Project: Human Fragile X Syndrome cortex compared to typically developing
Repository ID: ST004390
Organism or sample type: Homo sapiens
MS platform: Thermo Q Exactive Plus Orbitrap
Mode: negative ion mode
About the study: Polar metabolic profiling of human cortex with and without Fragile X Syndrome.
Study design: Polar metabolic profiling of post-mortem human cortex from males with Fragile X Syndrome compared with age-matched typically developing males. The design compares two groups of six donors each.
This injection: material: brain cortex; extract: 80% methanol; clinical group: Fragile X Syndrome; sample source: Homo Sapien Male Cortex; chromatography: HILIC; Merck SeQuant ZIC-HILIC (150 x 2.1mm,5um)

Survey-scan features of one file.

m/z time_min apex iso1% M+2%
76.969 3.33 4.0e5 - -
132.056 3.40 4.6e5 - -
94.979 3.45 1.1e6 - -
106.040 3.47 2.1e6 - -
132.056 3.47 5.5e5 - -
76.969 3.59 4.1e5 - -
83.024 3.59 3.9e5 - -
89.023 3.62 2.1e6 - -
106.040 3.66 1.7e6 - -
103.039 3.79 4.7e5 - -
177.022 3.79 3.6e5 - -
89.023 3.81 2.3e6 - -
133.991 3.81 3.9e5 - -
106.040 3.83 2.1e6 - -
192.033 3.83 5.1e5 7 -
76.969 3.91 4.3e5 - -
94.979 3.95 1.1e6 - -
102.055 3.95 3.9e5 - -
111.019 4.00 2.4e6 5 1
187.108 4.00 4.8e5 - -
128.034 4.00 3.9e5 - -
212.002 4.03 3.5e5 11 -
76.969 4.10 3.8e5 - -
89.023 4.17 2.4e6 - -
217.119 4.22 9.2e5 - -
76.969 4.24 4.1e5 - -
103.039 4.27 3.1e6 4 -
166.053 4.32 8.2e5 - -
88.039 4.32 5.5e5 - -
155.045 4.36 3.5e5 7 -
189.033 4.39 8.2e5 6 -
89.023 4.41 2.4e6 - -
134.046 4.44 1.0e6 - -
94.979 4.46 1.1e6 - -
102.055 4.51 4.2e5 - -
88.039 4.53 6.3e5 - -
111.019 4.56 1.0e6 - -
106.040 4.58 1.9e6 - -
76.969 4.58 4.3e5 - -
109.040 4.58 4.0e5 - -
218.103 4.60 1.6e7 10 1
110.975 4.60 9.5e5 - -
437.214 4.60 7.2e5 - -
88.039 4.60 6.8e5 - -
94.979 4.63 1.1e6 - -
102.055 4.63 3.5e5 - -
112.050 4.65 6.5e6 5 -
89.023 4.65 2.3e6 - -
188.056 4.65 4.4e5 - -
166.053 4.70 8.6e5 - -
462.174 4.72 8.6e5 21 4
82.953 4.75 1.5e6 - -
190.071 4.75 9.1e5 7 -
166.017 4.77 4.8e5 - -
147.044 4.77 4.4e5 - -
164.071 4.80 8.6e6 0 -
89.023 4.80 2.7e6 - -
130.050 4.80 4.4e5 - -
165.074 4.82 8.7e5 4 -
408.141 4.84 8.6e5 20 3
279.039 4.84 4.7e5 11 32
76.969 4.84 4.1e5 - -
243.062 4.85 1.7e6 10 2
111.019 4.87 5.8e6 5 -
487.132 4.87 4.0e5 - -
425.121 4.87 3.6e5 - -
181.050 4.89 1.7e6 10 -
82.953 4.94 3.5e6 - -
327.024 4.94 1.3e6 - -
84.950 4.94 1.2e6 - -
94.979 4.94 1.2e6 - -
495.118 4.94 5.8e5 - -
103.039 4.94 4.6e5 - -
329.021 4.94 4.5e5 - -
89.023 4.96 3.3e7 2 -
132.056 4.96 3.9e5 - -
82.953 4.99 3.3e6 - -
92.024 4.99 5.8e5 - -
178.017 5.04 2.4e6 6 6
106.040 5.04 2.3e6 - -
341.080 5.04 9.7e5 14 -
107.035 5.04 7.2e5 - -
103.039 5.04 7.1e5 - -
89.020 5.06 4.4e5 - -
379.101 5.08 9.0e5 13 2
92.024 5.11 1.3e6 - -
160.061 5.11 5.8e5 - -
157.012 5.13 7.2e5 7 -
89.023 5.15 1.2e8 - -
91.028 5.15 7.2e5 - -
91.039 5.18 6.6e5 - -
135.030 5.22 3.6e7 6 -
189.057 5.22 6.5e6 6 -
293.052 5.22 2.0e6 11 -
188.060 5.22 1.6e6 - -
136.027 5.22 5.4e5 - -
89.014 5.22 3.5e5 - -
92.024 5.25 1.6e6 6 -
203.103 5.25 6.8e5 - -
112.050 5.27 1.6e6 - -
106.040 5.27 1.1e6 - -
226.083 5.27 4.4e5 - -
329.037 5.27 4.0e5 12 3
89.023 5.30 2.6e8 - -
94.979 5.30 1.2e6 - -
102.055 5.32 4.7e5 - -
71.012 5.32 4.5e5 - -
130.086 5.34 9.9e6 7 -
89.020 5.34 1.7e6 - -
89.032 5.34 9.1e5 - -
89.014 5.34 5.5e5 - -
89.028 5.34 5.0e5 - -
192.997 5.37 4.9e5 - -
269.979 5.37 4.6e5 - -
115.020 5.37 4.4e5 - -
187.032 5.37 3.9e5 - -
186.045 5.39 1.4e7 2 28
270.976 5.39 1.7e6 - -
288.986 5.39 9.7e5 - -
89.032 5.39 7.0e5 - -
88.996 5.39 6.4e5 - -
89.015 5.39 4.8e5 - -
187.041 5.41 5.5e7 7 1
90.026 5.41 9.0e6 2 -
91.027 5.41 1.8e6 - -
87.007 5.41 1.1e6 - -
221.012 5.41 1.1e6 - -
89.016 5.41 6.7e5 - -
71.012 5.41 5.0e5 - -
128.034 5.44 7.6e6 - -
365.091 5.44 5.5e5 - -
89.023 5.46 2.4e8 - -
107.035 5.48 7.1e5 - -
76.969 5.48 5.5e5 - -
109.039 5.48 3.9e5 - -
184.097 5.51 3.5e5 - -
129.037 5.56 8.0e5 - -
89.023 5.58 1.1e8 - -
208.072 5.58 3.8e5 - -
218.086 5.63 8.8e5 12 -
196.072 5.63 7.9e5 9 -
217.083 5.68 9.9e6 - -
76.969 5.68 5.2e5 - -
289.056 5.68 3.8e5 13 -
93.033 5.70 1.5e6 - -
92.024 5.70 4.0e5 - -
268.071 5.70 4.1e5 - -
89.023 5.72 4.8e7 - -
557.137 5.72 5.8e5 - -
136.033 5.72 4.7e5 - -
267.074 5.75 3.3e7 11 1
535.155 5.75 1.6e6 23 5
157.122 5.75 7.9e5 - -
119.034 5.75 3.7e5 - -
543.140 5.75 4.0e5 - -
396.116 5.77 5.7e5 21 -
128.034 5.79 2.1e7 - -
90.026 5.79 9.5e5 - -
94.979 5.82 1.6e6 - -
148.043 5.82 1.2e6 8 6
330.069 5.82 5.2e5 - -
142.997 5.84 5.4e5 - -
107.035 5.84 3.7e5 - -
89.023 5.89 2.4e7 - -
76.969 5.89 5.9e5 - -
144.029 5.89 3.9e5 - -
203.082 5.94 3.7e6 12 -
142.998 5.94 8.7e5 6 -
249.055 5.94 8.1e5 10 1
254.015 5.94 5.5e5 8 -
320.062 5.94 4.9e5 13 -
302.052 5.94 4.6e5 10 -
187.072 5.96 6.6e5 - -
173.008 5.99 5.4e5 - -
268.059 5.99 4.9e5 - -
94.979 6.01 2.0e6 - -
199.072 6.01 1.7e6 9 2
106.040 6.03 2.0e6 - -
192.033 6.03 9.1e5 8 5
107.035 6.03 7.9e5 - -
132.056 6.03 4.5e5 - -
145.051 6.03 3.7e5 8 -
89.023 6.06 2.3e7 - -
144.029 6.06 9.5e5 - -
126.018 6.08 5.5e5 6 -
146.045 6.13 2.6e6 6 -
94.979 6.13 2.5e6 - -
166.053 6.13 7.1e5 - -
126.986 6.13 4.0e5 - -
102.055 6.13 3.9e5 - -
226.996 6.13 3.6e5 - -
76.969 6.15 7.5e5 - -
129.018 6.18 9.9e5 - -
112.050 6.20 2.2e6 - -
90.026 6.20 6.5e5 - -
102.055 6.20 4.2e5 - -
189.040 6.23 2.3e6 9 2
89.023 6.30 1.9e7 - -
128.034 6.30 4.6e5 - -
79.956 6.30 3.7e5 - -
